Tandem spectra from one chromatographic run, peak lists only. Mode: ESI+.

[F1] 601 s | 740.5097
|mass/charge|Int.|
|-----|-----|
|132.9882|120|
|315.6926|96|
|409.2632|189|
|453.9483|96|
|455.3839|96|
|551.3481|110|
|614.3977|136|
|648.4011|106|
|651.0828|120|
|671.4729|116|
|685.4258|282|
|695.9767|93|
|721.1273|90|
|737.1771|129|
|737.5220|96|
|737.6932|93|
|738.4910|169|
|740.5098|999|

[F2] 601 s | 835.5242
|mass/charge|Int.|
|-----|-----|
|143.1072|32|
|173.0779|999|
|174.0834|106|
|505.3449|40|
|583.8928|29|
|626.4174|34|
|719.5300|37|
|775.5842|29|
|821.4093|29|
|829.3815|34|
|831.5687|47|
|832.6917|39|
|832.9044|177|
|833.1211|34|
|833.2230|58|
|833.3027|29|
|833.5775|39|
|833.8997|77|

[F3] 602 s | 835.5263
|mass/charge|Int.|
|-----|-----|
|162.1418|52|
|173.0769|999|
|174.0807|146|
|177.1198|59|
|233.1742|65|
|267.1798|50|
|409.2767|114|
|438.2890|60|
|466.3205|54|
|616.0515|54|
|661.7571|57|
|832.5498|96|
|832.6148|54|
|832.8953|89|
|833.2196|128|
|833.5679|121|
|833.8797|76|
|833.9160|65|

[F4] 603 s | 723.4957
|mass/charge|Int.|
|-----|-----|
|327.0802|28|
|383.1352|37|
|439.2005|25|
|495.2634|54|
|551.3332|56|
|552.3167|27|
|607.3895|42|
|608.3967|29|
|663.4568|90|
|664.4586|88|
|685.4379|999|
|686.4426|415|
|687.4449|77|
|720.8253|131|
|721.1592|212|
|721.4915|131|
|721.8366|51|
|723.4959|30|

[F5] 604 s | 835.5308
|mass/charge|Int.|
|-----|-----|
|99.0769|84|
|173.0771|999|
|285.8473|74|
|318.8878|95|
|341.2265|82|
|448.2580|79|
|497.3513|110|
|554.3703|100|
|613.4245|76|
|641.9697|82|
|668.9268|92|
|705.4795|79|
|720.5013|89|
|784.5293|76|
|832.9015|166|
|833.2150|216|
|833.5785|350|
|833.9026|347|

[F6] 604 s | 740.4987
|mass/charge|Int.|
|-----|-----|
|201.1311|595|
|209.0373|615|
|244.1630|845|
|273.1965|672|
|290.1664|711|
|327.1466|672|
|453.2762|864|
|496.3359|692|
|500.3553|576|
|563.3791|826|
|575.1364|999|
|580.5948|615|
|587.9348|595|
|603.5778|634|
|685.4468|884|
|736.8147|672|
|738.2038|653|
|738.7572|903|

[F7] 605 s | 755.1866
|mass/charge|Int.|
|-----|-----|
|99.0803|106|
|234.9728|57|
|257.0039|55|
|306.8722|57|
|409.2622|71|
|438.2847|68|
|684.4622|72|
|685.4327|150|
|686.4459|106|
|690.7598|55|
|695.7338|61|
|723.2839|55|
|751.7720|125|
|752.5316|113|
|753.0261|364|
|753.2636|396|
|753.5181|463|
|755.1846|999|

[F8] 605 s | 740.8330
|mass/charge|Int.|
|-----|-----|
|117.0936|484|
|123.0431|208|
|237.1583|231|
|249.1716|238|
|286.8551|261|
|505.3336|261|
|661.4706|369|
|677.0822|231|
|685.4378|284|
|695.4852|238|
|696.2098|292|
|720.8270|361|
|726.3439|269|
|731.5193|315|
|737.4878|238|
|738.5297|323|
|739.1750|576|
|740.8412|999|

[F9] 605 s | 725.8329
|mass/charge|Int.|
|-----|-----|
|383.1440|28|
|439.2028|25|
|495.2677|39|
|496.2679|28|
|551.3295|23|
|663.4572|88|
|664.4538|47|
|685.4358|999|
|686.4391|382|
|687.4468|132|
|688.4401|21|
|722.4747|22|
|723.5044|72|
|725.8279|49|

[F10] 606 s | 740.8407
|mass/charge|Int.|
|-----|-----|
|80.9478|150|
|215.1499|191|
|244.1677|145|
|273.1913|150|
|282.9343|186|
|321.2160|145|
|467.8052|177|
|469.3363|231|
|567.4708|159|
|614.9135|177|
|679.4658|141|
|685.4537|259|
|705.8331|163|
|735.2946|150|
|737.4958|145|
|738.4687|159|
|739.1666|245|
|740.8423|999|

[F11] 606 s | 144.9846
|mass/charge|Int.|
|-----|-----|
|92.9499|32|
|104.0546|37|
|115.9610|28|
|120.9638|27|
|121.9661|999|
|131.9600|157|
|133.9688|25|
|144.9818|303|

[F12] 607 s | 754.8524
|mass/charge|Int.|
|-----|-----|
|87.0429|126|
|141.0501|122|
|248.8484|145|
|267.1213|126|
|685.4308|138|
|686.1569|126|
|709.9982|260|
|713.7427|142|
|746.6895|126|
|749.4518|126|
|751.5134|199|
|752.1948|168|
|752.5604|138|
|752.8544|134|
|753.0178|459|
|753.1929|176|
|753.2684|999|
|754.8510|505|

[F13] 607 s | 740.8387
|mass/charge|Int.|
|-----|-----|
|266.1842|152|
|312.2157|192|
|392.2628|152|
|576.3879|156|
|590.4191|183|
|597.3787|174|
|603.5358|361|
|647.9529|174|
|653.2341|147|
|704.0329|161|
|709.9852|138|
|737.1417|143|
|737.5085|277|
|738.3945|187|
|738.5113|286|
|739.0129|272|
|739.2432|272|
|740.8431|999|

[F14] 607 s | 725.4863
|mass/charge|Int.|
|-----|-----|
|293.1270|27|
|607.4061|35|
|663.4589|75|
|664.4532|58|
|665.4579|29|
|685.4380|999|
|685.9902|29|
|686.4396|529|
|687.4380|77|
|721.9948|60|
|722.1686|34|
|722.4846|45|
|723.1664|39|
|723.2980|53|
|723.4890|37|
|723.7405|38|
|723.8395|42|
|723.8919|38|

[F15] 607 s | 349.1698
|mass/charge|Int.|
|-----|-----|
|116.9922|927|
|123.0378|749|
|153.0482|713|
|160.1120|891|
|184.8864|999|
|207.0325|963|
|215.0301|927|
|221.1120|785|
|233.1442|999|
|283.1385|713|
|294.1920|606|
|347.2039|820|

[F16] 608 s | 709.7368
|mass/charge|Int.|
|-----|-----|
|255.1454|55|
|274.1698|45|
|287.1871|48|
|326.7059|77|
|327.0731|50|
|495.2731|52|
|656.5944|57|
|663.4524|90|
|705.9416|53|
|706.1468|179|
|706.4821|999|
|706.6737|43|
|706.8184|388|
|707.1597|200|
|707.2255|121|
|707.4859|103|
|707.8166|87|
|709.7368|144|

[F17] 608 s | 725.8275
|mass/charge|Int.|
|-----|-----|
|117.0923|70|
|250.1470|44|
|273.1741|53|
|331.2231|44|
|612.4092|47|
|663.4632|58|
|664.4712|47|
|685.4377|999|
|686.4362|406|
|687.4365|102|
|696.9971|64|
|706.4666|48|
|723.2855|98|
|723.4971|79|
|723.7483|44|
|723.9872|126|
|724.2452|63|
|725.8347|281|

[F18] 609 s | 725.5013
|mass/charge|Int.|
|-----|-----|
|166.1227|77|
|273.1802|59|
|302.2136|55|
|314.2051|51|
|495.2627|94|
|663.4512|112|
|664.4424|90|
|685.4356|999|
|686.4453|356|
|687.4430|108|
|721.8309|61|
|722.5139|63|
|723.1861|61|
|723.4861|160|
|723.5988|58|
|723.7350|70|
|723.9943|61|
|725.4966|562|

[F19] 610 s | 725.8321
|mass/charge|Int.|
|-----|-----|
|102.0992|95|
|253.8461|85|
|471.7561|88|
|505.0136|90|
|663.4240|85|
|681.8415|116|
|685.4365|922|
|686.4395|559|
|687.4404|93|
|706.1393|136|
|709.7328|98|
|722.4725|131|
|723.4938|306|
|723.6908|139|
|723.9737|116|
|724.1629|136|
|724.2345|90|
|725.8272|999|

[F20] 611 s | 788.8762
|mass/charge|Int.|
|-----|-----|
|124.0880|673|
|156.9926|257|
|279.0050|257|
|380.2464|295|
|518.0628|265|
|599.4416|220|
|619.2252|242|
|619.4271|227|
|641.9224|242|
|744.0217|235|
|767.7756|288|
|770.1777|250|
|784.5746|250|
|785.2093|318|
|785.7845|242|
|786.0146|280|
|786.8875|288|
|788.8675|999|

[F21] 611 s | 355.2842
|mass/charge|Int.|
|-----|-----|
|118.9865|80|
|181.0012|46|
|194.0874|49|
|221.1124|51|
|238.9294|46|
|261.2032|41|
|296.1713|39|
|332.8773|44|
|342.9332|53|
|353.2605|51|
|355.2811|999|

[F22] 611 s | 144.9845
|mass/charge|Int.|
|-----|-----|
|88.0766|35|
|98.0588|30|
|103.9547|34|
|114.9495|34|
|116.9507|37|
|121.9665|999|
|123.9641|72|
|125.9692|50|
|131.9617|205|
|144.9834|244|

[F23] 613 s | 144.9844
|mass/charge|Int.|
|-----|-----|
|103.9552|21|
|113.0165|71|
|116.9489|29|
|117.9816|30|
|120.9457|31|
|121.9665|999|
|122.9727|26|
|123.9659|36|
|124.9220|21|
|131.9613|190|
|133.9593|25|
|144.9808|488|

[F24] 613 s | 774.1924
|mass/charge|Int.|
|-----|-----|
|269.1427|206|
|313.1960|231|
|356.9208|218|
|388.2518|212|
|400.2672|200|
|686.4559|194|
|699.2197|218|
|758.7144|206|
|769.8538|350|
|770.1942|250|
|770.4029|212|
|770.5243|237|
|771.5266|362|
|771.6136|206|
|771.8507|206|
|772.0668|325|
|772.5035|231|
|774.1966|999|

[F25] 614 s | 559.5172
|mass/charge|Int.|
|-----|-----|
|111.0430|55|
|113.0583|59|
|118.9747|59|
|151.0489|51|
|189.0114|55|
|192.0659|55|
|224.0269|57|
|251.1599|59|
|260.0320|55|
|275.1588|57|
|321.1250|53|
|349.1897|59|
|392.1852|53|
|450.2763|82|
|489.2238|53|
|557.2870|99|
|557.3879|97|
|559.5198|999|

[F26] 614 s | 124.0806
|mass/charge|Int.|
|-----|-----|
|83.0613|999|

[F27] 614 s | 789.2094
|mass/charge|Int.|
|-----|-----|
|179.0708|118|
|235.1658|111|
|267.1523|101|
|389.2624|135|
|521.3658|104|
|710.0079|168|
|720.5047|128|
|728.4954|104|
|730.1744|104|
|770.7753|111|
|785.3469|131|
|785.4998|101|
|785.5433|148|
|786.0343|111|
|786.2286|316|
|787.0228|114|
|787.5707|138|
|789.2059|999|

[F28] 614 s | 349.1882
|mass/charge|Int.|
|-----|-----|
|123.0409|500|
|132.9775|447|
|174.0085|894|
|182.0551|552|
|191.0018|736|
|204.0668|631|
|222.9819|447|
|233.1150|999|
|287.1667|605|
|347.0891|684|
|347.1740|868|

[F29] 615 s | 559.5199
|mass/charge|Int.|
|-----|-----|
|83.0867|48|
|132.9881|71|
|160.9104|71|
|173.0780|78|
|189.9722|38|
|215.0976|38|
|223.0952|36|
|232.0473|41|
|237.1104|41|
|252.1675|38|
|338.1977|51|
|348.1765|45|
|391.1348|40|
|394.2294|43|
|436.7612|46|
|556.8667|38|
|557.1136|46|
|559.5147|999|

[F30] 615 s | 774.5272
|mass/charge|Int.|
|-----|-----|
|215.1509|119|
|438.3031|93|
|540.8614|87|
|617.4377|90|
|643.5253|84|
|647.4444|87|
|673.7780|84|
|686.9665|84|
|719.7798|96|
|731.4772|96|
|735.0341|87|
|770.5253|110|
|770.9731|116|
|771.0230|87|
|772.0315|84|
|772.5195|93|
|772.8180|125|
|774.5281|999|

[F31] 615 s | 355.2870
|mass/charge|Int.|
|-----|-----|
|119.0733|454|
|121.0915|477|
|167.0128|613|
|175.9550|545|
|202.0486|500|
|221.0027|522|
|223.0953|863|
|267.2248|431|
|284.1010|431|
|299.1751|409|
|314.8634|613|
|353.1494|590|
|353.1950|590|
|353.2675|431|
|353.3550|999|

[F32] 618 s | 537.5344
|mass/charge|Int.|
|-----|-----|
|127.0718|40|
|173.0780|77|
|191.9946|46|
|203.0509|58|
|217.0706|38|
|254.2463|92|
|256.1685|46|
|281.2940|214|
|282.2815|999|
|283.2812|83|
|299.3080|124|
|341.2393|47|
|382.8931|55|
|409.1816|41|
|488.1233|44|
|503.8502|44|
|535.3339|72|
|537.5386|895|

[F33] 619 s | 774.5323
|mass/charge|Int.|
|-----|-----|
|90.9773|193|
|115.0762|137|
|135.0035|142|
|150.0927|183|
|153.1026|162|
|194.1237|177|
|244.8404|157|
|296.8591|167|
|344.9139|147|
|414.0393|142|
|513.3391|152|
|537.2990|167|
|652.7767|208|
|688.4209|152|
|772.0084|162|
|772.5203|254|
|772.8798|274|
|774.5277|999|

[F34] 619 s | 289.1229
|mass/charge|Int.|
|-----|-----|
|82.9474|62|
|116.0720|97|
|133.9740|104|
|201.0073|69|
|204.9593|66|
|221.0805|73|
|228.1777|73|
|229.8530|76|
|242.8704|97|
|246.1149|94|
|251.2429|80|
|258.2178|87|
|263.8871|69|
|263.9915|73|
|267.8888|118|
|282.8968|59|
|287.1324|97|
|289.1245|999|

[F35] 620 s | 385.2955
|mass/charge|Int.|
|-----|-----|
|90.9779|88|
|121.0643|67|
|133.9724|59|
|135.0742|79|
|171.0232|59|
|200.0242|67|
|249.1543|67|
|262.9441|88|
|272.0291|59|
|278.9711|67|
|283.1734|64|
|287.1272|97|
|321.0087|64|
|341.0872|94|
|383.1747|62|
|383.2228|126|
|383.2742|161|
|385.2914|999|

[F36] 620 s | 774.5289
|mass/charge|Int.|
|-----|-----|
|177.1221|89|
|179.1006|103|
|381.2806|103|
|526.3519|124|
|594.9675|89|
|619.3916|93|
|625.4223|93|
|706.5544|113|
|710.0079|120|
|771.1452|113|
|771.2395|93|
|771.8672|333|
|772.1955|124|
|772.3016|89|
|772.5508|141|
|772.6536|100|
|772.8667|364|
|774.5341|999|

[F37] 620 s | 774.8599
|mass/charge|Int.|
|-----|-----|
|157.1013|141|
|166.1282|163|
|294.8726|149|
|330.8502|104|
|442.2313|115|
|457.3104|97|
|525.8702|111|
|539.3691|130|
|746.9132|134|
|750.5122|126|
|755.5023|104|
|771.5139|126|
|771.6010|149|
|772.5423|182|
|772.8875|189|
|773.1938|156|
|773.3503|175|
|774.8608|999|

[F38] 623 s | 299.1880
|mass/charge|Int.|
|-----|-----|
|90.9760|999|
|138.9798|347|
|204.9108|347|
|206.8999|434|
|253.1771|760|
|283.1706|412|
|297.1332|478|

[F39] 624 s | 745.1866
|mass/charge|Int.|
|-----|-----|
|173.0778|144|
|247.8304|89|
|273.2025|106|
|279.1756|92|
|319.2047|81|
|343.8964|100|
|447.2836|95|
|571.0770|108|
|633.0794|92|
|716.9667|114|
|725.8458|206|
|740.8370|97|
|742.2100|92|
|742.5137|203|
|742.7772|87|
|743.2564|173|
|743.4787|119|
|745.1793|999|

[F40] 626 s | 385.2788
|mass/charge|Int.|
|-----|-----|
|90.9757|529|
|156.0829|411|
|173.0759|411|
|197.1131|470|
|219.0416|411|
|239.0745|392|
|253.1117|568|
|257.0034|470|
|259.9947|372|
|266.1086|568|
|272.9966|372|
|316.9822|451|
|338.8474|568|
|349.2961|353|
|383.0913|372|
|383.1649|333|
|383.2365|372|
|383.2883|999|

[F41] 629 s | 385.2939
|mass/charge|Int.|
|-----|-----|
|90.9760|40|
|123.0429|52|
|132.9866|46|
|191.0621|56|
|197.0724|42|
|208.9458|50|
|213.0737|50|
|217.0462|42|
|247.0307|63|
|259.0948|42|
|285.0313|58|
|318.9818|65|
|360.8929|42|
|383.0230|46|
|383.2039|58|
|383.2695|46|
|383.3100|111|
|385.2931|999|
